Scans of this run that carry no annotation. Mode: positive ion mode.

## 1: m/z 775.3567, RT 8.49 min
strong (>30%): 107.969 112.962 151.087 159.082 177.096 216.925 242.155 267.083 288.163 317.141 333.316 371.156 490.229 542.336 703.534 705.451 772.489 773.480

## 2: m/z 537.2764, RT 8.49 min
strong (>30%): 116.103 129.988 171.192 183.089 184.888 199.069 204.096 218.074 251.131 260.091 268.963 284.301 369.217 423.414 477.525 494.573 535.333 535.410

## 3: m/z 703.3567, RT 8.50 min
strong (>30%): 479.260 591.384 592.386
medium (5-30%): 158.965 175.197 226.951 294.915 335.212 367.137 368.144 371.168 405.188 461.259 463.257 480.268 591.989 593.394 699.723

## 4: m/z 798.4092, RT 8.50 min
strong (>30%): 303.969 371.157 556.339 574.337 686.454 687.457 795.499 796.542
medium (5-30%): 109.101 183.779 381.335 500.256 636.588 659.267 661.489 684.956 699.233 742.516

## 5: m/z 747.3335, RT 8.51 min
strong (>30%): 131.082 135.002 135.046 159.079 160.090 168.038 206.091 227.959 233.160 251.092 269.104 308.151 632.410 651.553 683.467 706.917 744.537 745.546

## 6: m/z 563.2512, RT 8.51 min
strong (>30%): 162.098 215.990 249.045 249.117 258.128 282.280 371.170 393.170 423.807 429.299 453.337 459.378 519.326 526.526 560.391 560.568 561.382 561.522

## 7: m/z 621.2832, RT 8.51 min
strong (>30%): 135.012 144.985 199.103 216.920 217.074 226.951 261.177 265.975 294.194 322.201 336.357 568.296 585.822 617.788 618.441 618.699 619.438 619.528

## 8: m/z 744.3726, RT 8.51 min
strong (>30%): 251.086 630.398 684.532
medium (5-30%): 119.086 158.961 177.088 211.069 226.948 246.145 302.136 304.181 381.234 396.290 413.262 425.279 472.238 551.336 573.404

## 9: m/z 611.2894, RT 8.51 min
strong (>30%): 256.229 268.236 274.007 371.155 609.342 609.419
medium (5-30%): 115.110 132.987 159.079 264.080 283.261 340.171 369.275 414.845 428.198 443.291 447.306 609.475

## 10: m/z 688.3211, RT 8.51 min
strong (>30%): 111.081 131.077 187.075 189.135 205.093 216.132 216.921 233.082 251.090 252.090 269.104 308.143 516.321 607.194 631.414 685.440 685.492 686.449

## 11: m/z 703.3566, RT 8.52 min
strong (>30%): 479.263 591.384 592.387
medium (5-30%): 226.953 334.993 350.131 367.128 368.134 464.005 480.265 481.249 517.316 535.314 591.330 593.383 700.633 701.434 701.525

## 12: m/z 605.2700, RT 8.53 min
strong (>30%): 117.064 179.070 208.064 225.075 235.096 309.196 323.138 381.156 417.488 433.258 493.274 494.288 545.380 546.381 556.839 602.474 603.404 603.475

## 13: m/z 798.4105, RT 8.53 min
strong (>30%): 107.965 158.961 161.020 185.889 209.122 251.087 444.200 463.229 499.046 500.260 518.286 524.828 553.875 574.335 575.337 686.461 687.476 795.534

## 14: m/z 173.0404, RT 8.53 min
strong (>30%): 127.077 128.064 132.084 133.085 134.040 144.068 145.073 146.827 154.061 155.108 156.079 157.087 158.095 159.081 159.097 160.094 171.106

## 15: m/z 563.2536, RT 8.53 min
strong (>30%): 108.083 158.962 197.092 226.951 226.971 282.278 306.992 309.231 310.305 418.428 473.272 474.333 488.327 516.083 558.818 560.426 561.250 561.390

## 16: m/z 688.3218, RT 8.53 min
strong (>30%): 134.081 139.075 189.083 205.082 218.157 223.099 233.081 244.136 251.087 262.141 269.094 371.159 557.238 577.368 628.457 629.463 685.435 686.454

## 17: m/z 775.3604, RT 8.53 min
strong (>30%): 159.089 216.921 221.079 223.093 231.143 249.070 267.087 277.102 335.226 336.222 362.929 441.298 551.274 551.526 663.419 663.456 704.157 704.495

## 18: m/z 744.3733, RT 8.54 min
strong (>30%): 135.000 206.088 226.952 233.077 235.952 251.092 260.175 265.966 355.158 402.829 460.270 489.354 632.401 684.523 687.502 733.944 741.569 742.533

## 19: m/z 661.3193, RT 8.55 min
strong (>30%): 133.065 161.059 179.069 189.054 207.067 225.076 377.194 549.334 550.342 601.443
medium (5-30%): 197.079 226.077 437.209 489.317 546.379 602.442 658.496 659.500

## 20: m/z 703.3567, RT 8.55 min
strong (>30%): 479.255 591.384 592.388
medium (5-30%): 158.967 184.889 226.951 287.161 367.138 371.174 405.184 480.267 480.306 535.319 570.356 629.946 647.429 676.408 700.475

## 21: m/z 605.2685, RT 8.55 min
strong (>30%): 133.063 151.072 161.058 179.068 207.063 225.076 321.124 433.256 490.310 493.277 495.289 545.376 546.380 602.469
medium (5-30%): 173.085 189.053 226.078 381.149

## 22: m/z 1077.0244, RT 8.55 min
strong (>30%): 129.988 149.044 212.039 226.955 273.236 280.305 294.942 301.058 324.990 327.182 343.015 355.063 359.028 405.190 429.090 528.811 625.758 1044.721

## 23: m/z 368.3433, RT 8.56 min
strong (>30%): 107.969 110.047 158.974 184.889 195.925 199.963 232.146 282.278 284.295 306.131 324.329 347.404 352.202 353.188 365.281
medium (5-30%): 296.811 311.830 331.382

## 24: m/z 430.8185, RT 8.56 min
strong (>30%): 135.095 158.965 180.080 205.121 226.944 229.959 311.296 312.302 344.162 355.208 399.302 429.314
medium (5-30%): 250.986 283.268 286.072 363.245 428.322 428.684

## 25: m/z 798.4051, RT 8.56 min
strong (>30%): 165.808 217.116 319.179 371.166 388.872 484.096 523.365 575.351 606.394 686.458 687.458 795.538 796.538 798.403
medium (5-30%): 189.064 202.821 215.116 216.095

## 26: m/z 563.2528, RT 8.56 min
strong (>30%): 107.971 123.907 135.007 158.956 196.001 226.957 282.282 310.305 311.162 312.318 357.164 421.654 430.115 545.843 560.390 560.871 561.317 561.397

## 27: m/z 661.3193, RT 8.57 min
strong (>30%): 161.058 179.069 207.064 225.075 489.318 601.441
medium (5-30%): 133.065 189.056 226.078 265.066 377.194 437.206 490.330 549.339 550.336 602.445 658.501 659.502

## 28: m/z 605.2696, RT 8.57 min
strong (>30%): 161.060 189.055 225.075 493.275 545.379
medium (5-30%): 133.063 151.077 179.072 207.064 208.067 321.130 322.145 433.254 434.253 494.277 546.385 602.435 602.471

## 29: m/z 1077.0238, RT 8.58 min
strong (>30%): 129.988 205.954 225.048 261.158 266.991 281.051 299.070 342.032 355.056 356.068 357.073 359.016 361.019 373.098 375.061 381.168 447.116 586.742

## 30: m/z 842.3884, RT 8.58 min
strong (>30%): 147.994 216.107 226.951 232.929 254.149 282.144 300.159 313.276 347.161 527.330 559.304 610.413 611.424 670.427 722.532 753.598 782.545 839.535

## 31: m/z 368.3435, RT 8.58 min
strong (>30%): 147.999 149.015 188.916 195.041 224.740 246.204 252.872 285.352 303.997 310.839 324.309 340.810 366.416
medium (5-30%): 104.108 183.105 351.164

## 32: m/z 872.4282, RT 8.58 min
strong (>30%): 219.131 220.858 226.946 231.102 241.085 259.096 288.096 290.165 316.160 323.112 344.147 362.165 588.350 700.467 760.489 815.559 870.610
medium (5-30%): 305.098

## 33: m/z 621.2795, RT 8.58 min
strong (>30%): 129.990 135.003 213.060 226.947 265.966 287.150 301.161 371.239 395.205 444.330 533.210 553.410 564.369 600.401 618.431 618.471 619.429 619.518

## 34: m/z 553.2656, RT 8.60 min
strong (>30%): 298.346 299.347 550.628 551.364 551.632
medium (5-30%): 147.999 158.961 186.099 188.001 195.998 216.924 226.945 251.072 298.302 313.188 366.984 406.329 515.140

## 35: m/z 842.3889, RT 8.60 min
strong (>30%): 119.138 159.831 226.947 232.131 245.194 254.155 254.181 256.158 264.142 282.146 298.027 328.148 498.280 499.282 558.313 782.558 783.572 839.611

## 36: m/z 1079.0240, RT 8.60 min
strong (>30%): 1077.259
medium (5-30%): 112.854 149.054 219.137 223.064 329.133 357.064 371.167 373.048 398.822 427.182 469.939 481.823 492.100 684.737 721.271 809.858 872.651

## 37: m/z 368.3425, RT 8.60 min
strong (>30%): 131.123 132.989 170.945 181.080 189.223 199.010 222.108 282.278 323.195 324.331 325.331 352.176 362.673 364.214 368.346
medium (5-30%): 168.862 267.979

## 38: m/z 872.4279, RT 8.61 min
strong (>30%): 213.093 249.110 259.097 287.092 305.103 323.114 588.346 643.416 815.620 870.624
medium (5-30%): 226.953 277.106 324.112 344.147 700.471 703.429 731.543 816.577

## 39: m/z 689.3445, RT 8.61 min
strong (>30%): 177.096 198.071 207.098 216.869 220.137 226.944 251.092 260.930 265.963 275.168 311.921 465.246 577.369 621.435 622.434 632.450 686.450 686.458

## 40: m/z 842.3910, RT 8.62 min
strong (>30%): 222.147 272.166 282.150 300.160 305.157 318.175 346.164 347.182 418.266 498.291 507.135 602.124 649.473 671.426 723.541 782.552 783.575 839.607

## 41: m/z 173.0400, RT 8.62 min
strong (>30%): 115.025 117.053 128.060 144.083 145.079 154.064 156.082 159.095 160.103 170.094
medium (5-30%): 115.051 158.090

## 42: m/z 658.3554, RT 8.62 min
strong (>30%): 151.074 179.070 189.054 207.065 225.074 377.183 489.324 544.363 546.376 547.372 549.339 550.350
medium (5-30%): 133.072 161.056 434.250 490.316 601.446 602.441

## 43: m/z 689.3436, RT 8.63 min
strong (>30%): 133.102 137.136 145.012 158.965 175.031 203.188 373.241 455.977 468.341 522.356 554.373 577.372 584.369 607.405 620.414 685.437 687.448 687.642

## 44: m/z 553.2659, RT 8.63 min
strong (>30%): 298.345 550.624 551.628
medium (5-30%): 132.982 158.972 174.129 185.128 226.226 284.819 299.262 323.167 329.119 333.161 383.180 432.484 512.839 546.775 551.360

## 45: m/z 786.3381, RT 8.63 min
strong (>30%): 226.952 245.150 247.756 254.156 272.160 329.119 329.166 373.156 438.536 548.385 554.351 666.478 667.881 726.487 726.494 727.497 747.694 772.013

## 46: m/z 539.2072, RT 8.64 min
strong (>30%): 441.213 497.280 498.280
medium (5-30%): 105.940 160.075 202.859 252.882 266.931 282.282 309.117 313.276 384.279 442.203 458.355 496.041 536.570 536.614 537.488

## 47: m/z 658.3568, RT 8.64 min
strong (>30%): 129.985 145.069 179.073 207.063 225.074 377.188 459.327 538.684 546.372 549.346 634.061 656.469 656.513
medium (5-30%): 235.124 378.178 525.053 636.398 655.900

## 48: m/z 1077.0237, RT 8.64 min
strong (>30%): 139.943 149.046 170.210 200.955 226.950 239.096 266.994 313.928 341.024 355.068 358.070 362.924 371.102 373.108 430.082 432.311 445.129 515.904

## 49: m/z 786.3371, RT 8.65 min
strong (>30%): 158.961 175.957 226.949 254.160 300.161 318.172 328.150 346.181 436.261 442.115 465.250 466.281 554.334 554.369 614.361 666.465 727.517 783.881

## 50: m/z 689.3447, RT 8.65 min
strong (>30%): 173.079 217.121 226.948 242.999 265.963 311.307 333.168 353.113 465.249 577.376 578.370 621.427 643.729 685.419 685.465 686.953 687.416 687.500

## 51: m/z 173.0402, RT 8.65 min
strong (>30%): 117.055 118.069 119.023 128.069 129.078 141.065 144.069 145.080 155.059 156.080 159.097 160.098
medium (5-30%): 154.067 157.078

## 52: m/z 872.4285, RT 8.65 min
strong (>30%): 213.094 214.092 226.951 231.099 241.080 259.097 277.109 287.089 300.159 305.099 323.111 501.315 588.360 704.444 755.527 815.571 870.609 872.429

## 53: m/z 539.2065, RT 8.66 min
strong (>30%): 441.213 497.280 498.290
medium (5-30%): 127.031 129.991 149.020 164.152 184.111 221.080 249.130 284.330 314.331 442.220 495.266 497.377 499.276 536.606 537.331

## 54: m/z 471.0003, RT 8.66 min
strong (>30%): 116.053 172.114
medium (5-30%): 128.139 129.986 155.905 173.123 174.104 174.127 198.969 210.065 219.064 234.033 288.029 346.233 370.248 440.225 469.314 469.404

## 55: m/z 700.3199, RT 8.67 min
strong (>30%): 158.960 226.127 226.953 246.145 256.135 311.292 320.150 321.153 416.203 528.319 588.352 591.381 640.448
medium (5-30%): 183.065 229.120 287.161 311.173 603.410

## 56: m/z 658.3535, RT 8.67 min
strong (>30%): 179.070 207.067 225.075 434.251 546.372 549.341
medium (5-30%): 106.950 107.084 120.926 178.085 197.087 235.115 292.889 317.170 367.439 389.768 489.311 557.352

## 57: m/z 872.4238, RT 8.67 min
strong (>30%): 213.092 249.108 259.096 277.107 305.102 306.101 323.106 334.166 362.156 700.469 703.437 755.556 815.554 870.602
medium (5-30%): 161.059 300.162 704.473 813.607

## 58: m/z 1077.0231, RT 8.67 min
strong (>30%): 154.833 168.056 226.942 242.301 266.996 268.003 279.134 299.064 317.234 321.852 322.978 355.072 359.028 362.924 373.037 429.081 430.075 537.895

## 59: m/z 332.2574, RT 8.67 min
strong (>30%): 240.267 249.815 301.176
medium (5-30%): 119.086 135.111 196.076 198.088 233.988 241.258 273.145 288.258 315.185 330.290

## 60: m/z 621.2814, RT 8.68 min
strong (>30%): 108.079 145.062 171.054 220.994 222.114 227.125 243.927 275.161 309.099 315.058 441.303 458.053 511.371 618.328 619.391 619.400 619.424 619.495

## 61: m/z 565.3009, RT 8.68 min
strong (>30%): 226.950 562.395 563.372
medium (5-30%): 158.960 173.078 220.149 273.882 281.292 282.277 312.291 345.338 371.282 449.283 498.491 517.383 562.362 562.562 563.208

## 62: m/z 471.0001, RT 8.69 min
strong (>30%): 116.052 172.117
medium (5-30%): 102.895 123.100 128.141 142.067 145.019 156.891 158.963 173.117 175.113 180.051 203.758 220.060 239.959 251.154 286.035 302.168

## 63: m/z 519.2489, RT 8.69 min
strong (>30%): 407.240 517.378
medium (5-30%): 143.137 155.059 160.025 172.118 173.046 181.952 251.056 256.261 277.822 328.177 351.172 367.141 375.023 502.351 516.342 516.532

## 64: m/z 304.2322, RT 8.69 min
strong (>30%): 109.097 140.143 179.152 212.089 212.241 213.233 248.126 261.149 299.320 302.168
medium (5-30%): 213.255 214.003 259.130

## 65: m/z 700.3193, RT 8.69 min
strong (>30%): 130.093 179.987 187.077 226.952 229.139 246.155 274.148 292.276 311.291 320.146 445.264 479.240 503.331 529.336 640.461 641.453 654.687 697.510

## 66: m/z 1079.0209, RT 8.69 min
strong (>30%): 1077.260
medium (5-30%): 147.066 208.036 216.918 226.947 243.943 265.963 281.049 283.034 355.068 373.098 384.322 430.911 512.816 525.440 648.616 1064.195 1076.665

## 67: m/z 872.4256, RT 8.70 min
strong (>30%): 158.965 213.091 243.094 259.096 265.963 278.120 287.092 288.092 305.100 323.110 343.185 397.186 700.483 703.425 812.606 815.552 816.564 870.609

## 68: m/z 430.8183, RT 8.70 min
strong (>30%): 102.091 109.104 120.000 138.011 158.967 226.945 300.178 311.297 312.305 314.299 347.171 357.409 429.204 429.314
medium (5-30%): 233.744 345.238 371.167 389.265

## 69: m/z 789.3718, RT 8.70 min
strong (>30%): 158.969 181.053 205.096 226.952 252.095 252.989 279.088 306.159 346.168 372.061 393.149 505.279 549.435 667.474 677.413 678.424 786.588 787.538

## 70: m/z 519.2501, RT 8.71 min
strong (>30%): 407.241 408.247 517.367
medium (5-30%): 167.077 218.116 265.016 270.320 296.123 345.016 385.196 393.163 407.284 410.169 463.817 505.501 517.323 517.453 517.555

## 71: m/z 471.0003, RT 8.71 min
strong (>30%): 116.052 172.116 174.109
medium (5-30%): 116.073 118.050 128.143 150.018 162.040 173.116 176.112 209.013 268.099 280.099 286.035 311.293 383.164 467.824 469.375

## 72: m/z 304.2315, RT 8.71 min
strong (>30%): 97.059 212.239 213.237 214.239 261.139 289.117
medium (5-30%): 251.927 275.151

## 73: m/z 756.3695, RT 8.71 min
strong (>30%): 228.141 302.135 320.146 321.150 329.244 472.258 532.281 584.389
medium (5-30%): 116.052 214.968 256.132 274.147 317.128 360.140 585.391 644.409 697.497 752.993

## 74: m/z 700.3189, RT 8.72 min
strong (>30%): 173.060 200.766 226.947 235.170 256.131 274.141 302.131 320.153 330.322 445.253 487.374 528.340 529.324 640.437 682.952
medium (5-30%): 228.153 416.199 476.208

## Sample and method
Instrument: maXis
Study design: A library of natural product phytochemical standards was analysed by LC-MS/MS to build spectral library entries. Each well holds a pooled mixture of compounds from one library plate row, with no biological comparison.
Preparation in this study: Compounds diluted from 10 mM DMSO stock into methanol to 10 µM; Kinetex C18 column, 7 min water-acetonitrile gradient with 0.1% formic acid, Bruker maXis qTOF, positive ESI, data-dependent MS/MS.
Extract: methanol
Material: 5-(3-Furan-2-yl-acryloyl)-2,2-dimethyl-4,6-dioxo-cyclohexanecarboxylic acid methyl ester
Run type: standard
Method: Bruker maXis qTOF, C18, positive ESI, data-dependent MS/MS
Data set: Pretwick Phytochemical Library (NIH)
Accession: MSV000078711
